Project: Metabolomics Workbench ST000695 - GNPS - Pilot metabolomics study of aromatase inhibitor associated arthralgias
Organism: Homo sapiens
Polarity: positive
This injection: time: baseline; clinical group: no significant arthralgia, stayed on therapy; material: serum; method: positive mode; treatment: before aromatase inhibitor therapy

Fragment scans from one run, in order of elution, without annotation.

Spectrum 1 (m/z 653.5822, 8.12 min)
59.063   274
262.258   20
355.292   35
548.470   33
577.562   30
635.640   31
651.465   16
651.526   32
653.578   999

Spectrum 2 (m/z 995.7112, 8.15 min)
184.073   128
801.683   999
995.709   197

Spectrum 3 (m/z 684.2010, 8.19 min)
73.048   12
147.066   16
207.033   19
221.083   53
225.047   10
266.997   6
267.011   11
281.050   36
295.110   13
324.996   6
326.961   6
341.019   177
355.072   144
359.027   17
400.984   47
429.090   306
489.051   15
630.006   5
667.174   6
684.201   999

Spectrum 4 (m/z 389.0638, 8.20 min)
116.968   270
134.979   36
152.989   19
195.037   999
329.009   15
371.056   184
389.068   46

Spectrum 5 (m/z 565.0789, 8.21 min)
116.965   24
195.035   261
268.946   58
268.961   12
295.015   25
298.348   19
310.994   55
329.009   162
353.038   35
369.857   11
371.055   999
417.020   11
550.627   382

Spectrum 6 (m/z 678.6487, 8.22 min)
59.063   113
130.126   15
148.133   12
262.250   5
305.247   18
311.259   30
620.608   42
643.473   9
643.509   26
661.438   35
678.648   999

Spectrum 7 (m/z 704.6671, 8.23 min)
59.063   125
184.074   67
185.073   11
264.275   12
370.352   9
628.597   52
646.629   6
704.662   999

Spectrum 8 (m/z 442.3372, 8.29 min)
59.051   452
101.066   105
117.089   169
175.130   173
233.173   279
384.219   51
384.314   460
412.333   265
421.332   107
423.972   269
425.310   999
442.331   623

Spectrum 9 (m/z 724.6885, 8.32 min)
59.062   178
135.118   20
282.273   10
361.274   96
364.262   66
369.347   33
603.046   57
609.579   57
681.468   30
707.624   15
724.685   999

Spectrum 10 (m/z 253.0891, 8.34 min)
59.063   415
88.937   19
114.953   23
116.968   656
134.979   59
152.988   28
195.036   999
253.089   124

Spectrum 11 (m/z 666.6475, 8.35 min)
59.062   75
280.252   14
282.271   25
300.290   24
311.291   33
311.308   41
337.263   14
340.291   14
369.324   14
369.345   44
590.581   23
590.604   18
630.583   19
630.617   35
630.637   18
631.561   142
648.626   168
648.678   14
649.302   43
649.549   110
649.606   14
666.649   999

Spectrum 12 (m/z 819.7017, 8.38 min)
184.074   147
185.077   41
186.079   57
187.078   11
614.621   6
640.593   11
654.610   6
760.552   8
760.594   8
760.620   11
761.583   153
761.652   14
764.592   18
765.591   7
778.581   11
778.631   8
801.685   44
815.695   87
816.737   5
817.073   7
819.710   999

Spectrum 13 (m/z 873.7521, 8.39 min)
184.074   146
815.700   999
873.750   132

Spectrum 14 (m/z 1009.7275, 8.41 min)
184.074   131
815.701   999
1009.725   220

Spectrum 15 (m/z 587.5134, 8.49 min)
59.062   999
87.045   47
116.968   42
195.037   558
217.017   35
264.266   216
265.271   230
313.266   42
353.247   74
370.347   45
393.296   109
531.354   108
552.508   543
570.395   215
570.429   56

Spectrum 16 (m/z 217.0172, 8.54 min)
55.057   6
83.051   26
89.062   14
95.087   8
98.976   17
101.059   6
111.044   29
113.055   7
115.962   12
133.973   9
142.089   5
155.071   82
157.019   20
157.972   8
158.011   14
158.977   5
164.113   25
173.083   101
175.985   52
217.019   999

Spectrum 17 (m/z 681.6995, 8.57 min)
59.063   999
60.065   42
370.360   54
382.301   73
383.315   52
384.314   94
407.313   47
408.319   77
440.213   39
496.269   179
552.333   221
575.505   50
576.510   150
584.474   53
587.585   52
605.603   213
608.396   304
618.636   45
623.613   70
664.456   887
664.519   40
679.478   106

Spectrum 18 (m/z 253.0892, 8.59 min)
59.063   422
88.936   24
114.952   26
116.968   727
134.978   59
152.990   25
195.036   999
253.088   117

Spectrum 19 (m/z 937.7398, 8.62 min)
59.062   46
59.073   13
184.073   109
852.717   48
854.436   24
877.563   12
878.675   36
879.691   747
879.725   337
933.987   50
937.734   999

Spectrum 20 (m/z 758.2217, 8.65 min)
147.064   14
149.043   7
184.073   114
207.029   10
221.084   29
267.004   5
281.051   130
295.102   7
299.062   20
326.969   8
341.016   65
355.071   46
359.033   6
415.035   42
429.089   77
503.107   108
741.200   8
758.218   999

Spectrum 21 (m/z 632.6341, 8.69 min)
263.254   22
266.282   171
268.305   40
284.285   10
284.298   15
334.181   16
366.367   26
614.617   278
614.664   11
615.430   11
632.632   999

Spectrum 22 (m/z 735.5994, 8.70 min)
59.063   31
184.070   98
185.084   99
195.035   34
264.270   180
264.286   26
282.271   41
418.338   66
436.346   135
600.619   188
612.598   60
618.613   999
618.670   20
636.635   472
735.597   568

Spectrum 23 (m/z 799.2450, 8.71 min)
59.063   13
184.073   65
217.017   582
393.031   21
393.054   18
411.046   999
587.039   37
587.062   38
605.072   279
605.120   16
658.622   11
781.077   15
784.564   12
799.249   202

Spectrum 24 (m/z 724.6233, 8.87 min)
59.064   66
147.117   11
339.252   19
369.351   161
370.353   38
370.369   11
371.353   14
455.230   13
580.355   15
581.380   15
609.519   14
632.651   12
664.487   12
683.263   15
683.322   11
683.353   26
689.585   14
689.636   17
706.653   10
707.505   308
707.601   16
724.622   999

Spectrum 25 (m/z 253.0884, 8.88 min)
59.063   367
88.938   30
114.953   28
116.968   726
134.980   61
152.989   31
195.037   999
253.092   68

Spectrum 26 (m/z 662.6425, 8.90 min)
250.249   19
262.253   307
264.270   21
276.267   12
280.263   61
290.286   19
614.626   19
626.623   98
644.635   999
662.637   524

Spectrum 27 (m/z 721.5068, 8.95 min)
59.063   66
264.275   55
292.298   25
318.214   17
369.350   98
369.395   28
370.360   70
580.537   141
703.493   90
704.491   39
721.504   999

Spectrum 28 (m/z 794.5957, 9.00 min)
144.104   10
184.072   131
195.035   12
433.355   13
493.386   44
495.356   8
495.395   16
521.449   13
549.464   13
589.515   9
605.562   50
611.521   9
651.641   9
653.581   12
674.622   28
699.275   43
734.600   10
734.631   25
759.340   10
767.449   82
777.644   13
794.605   999

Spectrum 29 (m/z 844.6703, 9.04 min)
116.968   29
134.978   7
184.073   100
185.078   9
195.036   508
632.634   32
650.641   11
672.616   6
784.590   6
786.598   275
844.670   999

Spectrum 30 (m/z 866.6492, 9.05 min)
184.073   82
195.038   14
217.017   79
579.534   11
670.458   13
672.625   999
781.551   37
806.608   24
807.543   10
807.623   22
807.655   18
808.577   205
821.699   18
822.536   20
831.711   24
831.742   10
863.915   11

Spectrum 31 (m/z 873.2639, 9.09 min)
59.063   67
116.967   15
184.073   188
185.073   12
195.036   249
561.492   9
613.486   25
669.448   10
786.622   21
808.575   15
813.594   48
814.578   15
814.673   26
814.696   11
815.631   20
815.671   20
815.705   31
815.730   22
837.704   44
870.611   9
870.875   18
873.267   999

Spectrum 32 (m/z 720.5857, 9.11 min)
109.098   34
123.117   34
147.118   39
161.137   41
184.071   138
195.029   34
243.211   77
317.204   50
335.216   59
337.268   66
369.350   999
423.380   110
579.536   772
667.450   83
685.615   210
686.629   46
686.651   65
702.676   32
703.368   32
703.475   85
703.570   83
720.585   963

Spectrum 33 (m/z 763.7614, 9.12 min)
59.062   38
100.114   17
184.073   372
185.075   67
195.037   30
264.270   105
278.285   93
447.370   19
616.639   39
628.628   99
646.649   999
664.659   267
709.392   42
763.763   221

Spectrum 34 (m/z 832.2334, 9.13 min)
184.074   204
185.079   20
221.085   45
281.051   80
341.012   30
355.069   220
415.037   32
429.095   21
489.061   13
503.121   36
577.133   16
649.522   92
772.590   22
773.488   30
773.510   84
773.543   22
774.607   32
774.639   17
782.570   11
829.959   12
830.705   29
832.237   999

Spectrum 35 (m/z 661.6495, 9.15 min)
199.915   11
293.204   20
293.219   26
346.337   100
360.350   93
429.372   47
467.308   19
543.496   18
626.611   999
643.600   19
644.476   15
644.616   22

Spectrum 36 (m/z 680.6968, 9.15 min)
59.063   74
147.119   16
175.149   16
195.036   16
257.214   15
367.332   81
369.354   513
439.211   25
495.272   189
551.321   125
551.345   72
607.390   278
617.651   20
645.558   130
645.586   24
662.645   14
662.685   49
663.276   17
663.452   999
663.509   28
663.567   29
680.699   571

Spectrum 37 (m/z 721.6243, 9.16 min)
59.063   797
184.074   204
245.218   39
365.311   48
365.323   192
369.349   241
369.370   97
370.358   604
423.392   465
580.530   999
580.546   182
622.637   188
622.667   125
658.655   193
686.554   132
704.706   200
704.747   200

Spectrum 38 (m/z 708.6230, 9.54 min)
59.064   56
189.161   32
203.177   44
247.248   24
287.266   20
295.225   130
367.337   244
369.353   525
371.366   74
411.363   262
561.531   73
593.513   56
607.388   85
651.206   177
663.465   79
667.234   999
668.250   40
673.588   149
673.714   60
690.669   40
691.607   284
708.625   969

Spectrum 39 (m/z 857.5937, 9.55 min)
59.064   89
116.970   26
184.074   295
185.082   51
195.035   914
509.461   48
522.254   61
758.571   118
762.501   274
774.539   224
792.535   30
792.563   149
799.671   30
810.561   46
822.589   62
822.647   62
840.541   31
840.707   47
840.738   62
854.872   47
857.595   999

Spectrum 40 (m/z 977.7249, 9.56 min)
377.272   21
461.361   81
505.353   23
519.362   20
520.373   22
589.434   23
603.457   45
631.450   85
631.471   20
633.463   30
649.460   32
661.471   43
677.457   69
693.458   18
745.600   18
773.588   23
775.573   21
782.590   24
783.572   206
819.598   18
819.623   17
977.730   999

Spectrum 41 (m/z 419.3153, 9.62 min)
57.074   182
71.088   257
85.101   23
127.149   86
149.023   921
195.030   142
275.164   337
314.970   315
419.312   999

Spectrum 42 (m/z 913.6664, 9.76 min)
599.501   31
600.505   69
601.515   50
602.520   107
626.513   5
821.664   5
896.738   42
913.664   999

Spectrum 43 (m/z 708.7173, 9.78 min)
189.168   48
257.224   47
305.235   92
368.393   84
369.353   500
370.351   222
371.347   84
371.362   62
396.412   103
397.375   70
439.218   49
514.546   80
551.351   83
667.234   144
672.705   46
673.430   46
673.612   106
673.657   137
690.658   46
690.707   999
691.557   62
708.711   864

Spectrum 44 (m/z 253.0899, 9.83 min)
59.063   414
88.938   19
114.952   21
116.969   664
134.979   49
152.989   27
195.036   999
253.090   99

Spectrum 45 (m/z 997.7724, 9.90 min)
116.967   12
184.071   16
195.036   223
196.041   49
221.085   16
427.354   22
429.372   999
430.383   18
445.364   66
485.395   12
488.429   12
503.419   36
650.534   15
651.490   14
803.658   15
824.688   11
915.665   80
921.719   12
938.639   12
939.668   33
939.697   12
997.759   194

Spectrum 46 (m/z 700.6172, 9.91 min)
83.089   54
131.086   36
135.116   37
145.100   29
159.124   30
187.142   44
207.208   46
219.205   35
241.199   37
247.240   75
299.269   90
301.280   28
311.283   56
367.334   947
369.348   54
385.342   302
403.363   216
537.486   92
602.505   59
665.568   216
665.626   62
700.619   999

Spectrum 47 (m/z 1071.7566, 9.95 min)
116.968   53
134.980   10
195.036   999
664.456   12
877.702   41
1071.754   936

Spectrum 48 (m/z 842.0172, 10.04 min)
59.065   29
184.072   280
252.267   60
516.535   341
544.530   394
544.547   131
546.555   351
743.042   307
783.557   158
783.594   999
824.707   971
824.750   108

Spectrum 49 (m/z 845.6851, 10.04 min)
261.221   78
262.224   37
311.258   41
545.456   208
546.459   384
547.471   579
548.475   999
549.487   522
550.490   948
571.471   263
572.475   564
573.487   432
574.490   896
575.501   106
576.505   223
599.502   280
600.506   704
601.517   87
602.521   222
810.702   139
828.714   714
843.022   56

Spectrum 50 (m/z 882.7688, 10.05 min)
197.081   241
198.085   104
262.254   77
549.484   165
561.486   999
563.500   166
573.488   138
583.474   149
584.579   117
585.487   452
587.501   431
589.516   174
595.472   89
597.487   277
599.500   111
601.517   166
609.486   91
611.506   171
623.502   256
847.724   82
864.812   688
865.719   943

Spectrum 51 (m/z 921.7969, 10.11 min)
311.237   65
312.240   38
337.274   34
573.487   47
574.490   71
575.503   646
576.507   999
599.503   104
600.507   179
601.518   75
602.521   130
621.487   57
622.490   131
623.502   133
624.507   284
626.521   72
647.503   109
648.506   264
649.519   35
650.522   89
904.746   391
918.811   40

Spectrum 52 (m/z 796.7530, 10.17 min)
184.074   114
467.413   39
494.429   53
495.438   164
496.445   469
497.444   388
509.451   51
521.461   142
522.458   685
523.462   999
524.473   438
525.479   413
537.492   194
549.489   186
550.491   613
551.494   850
552.514   85
553.509   69
578.510   61
578.531   134
579.526   279
607.565   42

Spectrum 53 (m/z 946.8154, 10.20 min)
203.180   38
269.227   38
287.237   37
293.226   28
311.238   48
313.266   22
337.273   38
339.289   105
361.273   18
599.503   122
601.518   999
603.533   23
623.503   116
625.518   638
627.532   54
647.502   308
649.518   252
651.530   28
673.516   61
911.744   22
929.756   326

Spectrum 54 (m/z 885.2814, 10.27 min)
264.268   108
563.501   373
564.506   175
575.505   139
580.827   485
581.834   285
586.591   142
587.502   182
588.509   83
589.522   119
597.486   76
599.504   132
611.500   80
612.888   196
613.887   100
625.516   97
866.833   589
867.736   91
867.830   236
868.746   137
877.724   211
885.288   999

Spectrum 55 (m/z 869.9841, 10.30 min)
184.080   72
233.193   97
265.267   77
535.470   312
537.486   419
547.475   241
549.487   375
561.486   463
563.511   383
570.547   95
572.576   999
573.503   127
574.508   95
575.503   687
589.524   122
596.584   116
603.520   78
811.611   143
811.648   105
851.780   139
852.792   147
852.827   293

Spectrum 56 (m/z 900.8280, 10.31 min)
263.236   33
265.251   24
339.289   33
340.292   32
575.499   49
576.506   88
577.511   87
599.502   272
600.506   802
601.511   999
602.521   897
603.524   972
604.538   252
605.540   284
626.520   72
627.525   113
628.534   24
629.540   34
865.754   103
882.762   25
883.764   839
897.889   51

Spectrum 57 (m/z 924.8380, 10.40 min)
201.163   28
203.179   39
265.252   41
269.226   45
287.237   70
295.242   46
313.256   168
337.274   27
339.289   152
575.502   193
577.517   723
601.517   381
603.532   818
623.499   37
625.517   999
627.533   274
629.548   32
651.533   769
653.548   36
889.759   67
907.773   775
921.824   48

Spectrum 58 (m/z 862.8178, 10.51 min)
251.236   11
265.253   30
339.289   14
549.486   35
561.486   23
561.701   12
563.501   999
565.518   185
575.503   301
577.518   573
589.518   690
591.534   167
603.534   573
617.550   15
845.759   73
860.005   26

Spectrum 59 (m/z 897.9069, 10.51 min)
252.269   87
265.257   66
339.286   75
549.489   46
563.504   999
565.525   361
575.505   481
577.521   674
589.522   852
591.534   426
598.585   237
598.610   134
600.598   196
600.633   90
602.524   57
603.540   644
827.752   45
880.851   69

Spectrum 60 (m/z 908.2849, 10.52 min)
577.508   58
599.499   46
602.516   33
603.540   97
603.833   166
604.843   220
605.838   238
606.850   219
607.847   89
607.869   46
608.853   172
609.860   134
609.896   40
610.871   218
611.860   43
621.489   47
623.488   40
625.504   40
627.537   54
890.893   40
905.752   721
908.285   999

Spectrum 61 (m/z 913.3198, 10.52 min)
264.270   20
589.517   9
591.535   54
592.536   39
607.858   22
608.860   245
609.866   290
610.872   249
611.879   152
612.885   104
613.520   19
613.890   37
614.516   9
614.629   17
614.897   10
615.543   8
625.516   17
626.519   11
894.864   87
895.864   48
896.768   17
913.323   999

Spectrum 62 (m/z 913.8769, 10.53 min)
264.268   95
265.272   48
287.237   46
590.524   52
591.534   255
592.538   525
608.861   95
609.867   427
610.873   412
611.878   339
612.884   168
613.517   69
613.890   68
614.519   157
614.621   44
615.627   118
616.538   53
625.515   54
626.521   142
631.623   67
895.864   999
896.778   188

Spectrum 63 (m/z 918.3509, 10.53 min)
611.903   16
612.886   155
613.892   999
614.898   156
915.397   12
918.352   911
